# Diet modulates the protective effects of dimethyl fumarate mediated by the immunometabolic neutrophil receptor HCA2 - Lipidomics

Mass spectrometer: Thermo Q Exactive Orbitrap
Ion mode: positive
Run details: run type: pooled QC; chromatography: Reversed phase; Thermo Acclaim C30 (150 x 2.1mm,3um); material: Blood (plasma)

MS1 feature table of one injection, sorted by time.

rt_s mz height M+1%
687 1235.878 2.9e6 -
687 1568.164 2.7e6 89
687 1214.382 2.3e6 88
687 809.086 2.2e6 -
687 1236.380 1.9e6 -
687 811.664 1.6e6 -
687 1213.375 1.5e6 -
691 832.582 1.0e7 -
691 944.558 2.2e6 -
691 820.582 1.6e6 -
691 753.613 1.1e6 -
691 890.588 1.1e6 -
691 611.541 1.0e6 -
691 732.551 5.3e5 -
694 745.623 4.3e6 40
694 806.569 1.9e6 -
694 871.663 1.2e6 -
697 748.586 1.2e7 43
697 1530.148 5.1e6 91
697 835.666 4.9e6 -
697 844.619 3.7e6 -
697 1553.134 2.3e6 -
697 884.615 2.2e6 -
697 1226.386 1.7e6 -
700 1580.162 1.3e7 93
700 770.607 1.1e7 42
700 1645.196 9.9e6 -
700 926.587 5.0e6 58
700 766.537 4.1e6 -
700 752.560 3.9e6 55
700 1602.136 3.6e6 91
700 846.636 3.4e6 47
700 874.572 2.2e6 63
700 1227.393 2.1e6 -
700 1637.685 1.9e6 -
700 684.557 1.6e6 -
700 1251.397 1.4e6 135
700 1654.208 1.3e6 101
700 1626.690 1.3e6 -
700 1442.872 1.2e6 -
